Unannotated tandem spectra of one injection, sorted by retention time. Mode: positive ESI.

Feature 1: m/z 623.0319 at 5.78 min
**>50%** 325.203
**5-20%** 322.194 / 322.696 / 326.206 / 540.005 / 623.033
**<5%** 331.200

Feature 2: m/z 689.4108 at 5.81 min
**>50%** 387.177 / 405.188
**20-50%** 359.180 / 388.180
**5-20%** 341.169 / 360.184 / 383.211 / 384.214 / 406.191
**<5%** 377.191

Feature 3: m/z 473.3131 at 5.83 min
**>50%** 322.194
**20-50%** 322.696 / 331.200
**5-20%** 313.189 / 314.196 / 323.198 / 331.701 / 341.169 / 359.180
**<5%** 377.191

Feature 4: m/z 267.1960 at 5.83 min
**>50%** 119.057 / 143.059 / 145.075 / 157.077 / 169.078 / 171.095 / 183.095 / 197.112 / 211.130 / 267.195

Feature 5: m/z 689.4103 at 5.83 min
**>50%** 383.212 / 387.177 / 405.188
**20-50%** 341.169 / 359.180 / 384.215 / 388.179
**5-20%** 371.181 / 385.225 / 406.191

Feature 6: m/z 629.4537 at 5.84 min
**>50%** 325.203
**20-50%** 326.207 / 327.218
**5-20%** 328.222

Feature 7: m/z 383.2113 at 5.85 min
**>50%** 383.211
**20-50%** 323.186
**5-20%** 95.053 / 324.192 / 325.200 / 381.194
**<5%** 105.039 / 131.056 / 145.075 / 147.094

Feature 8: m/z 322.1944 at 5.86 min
**>50%** 322.194
**20-50%** 93.039 / 107.056 / 119.057 / 133.074 / 147.090 / 171.070 / 180.078 / 189.083 / 198.090

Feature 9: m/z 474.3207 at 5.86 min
**>50%** 322.194
**20-50%** 314.196 / 322.695 / 323.199 / 331.201 / 359.180
**5-20%** 314.697 / 331.702 / 341.169 / 343.183

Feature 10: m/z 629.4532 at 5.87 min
**>50%** 325.203
**20-50%** 326.206 / 327.217
**5-20%** 328.222

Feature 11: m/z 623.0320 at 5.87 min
**>50%** 325.203 / 540.004 / 623.031
**20-50%** 477.985 / 558.015
**5-20%** 393.964 / 413.971 / 455.982 / 475.989 / 541.007

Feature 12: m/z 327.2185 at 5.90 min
**>50%** 327.217
**20-50%** 325.203
**<5%** 93.039 / 95.054 / 119.057 / 133.074 / 145.076 / 159.094 / 171.093 / 173.110

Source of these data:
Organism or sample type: Lobophytum sp.
Instrument: maXis
Material: soft coral extract
Data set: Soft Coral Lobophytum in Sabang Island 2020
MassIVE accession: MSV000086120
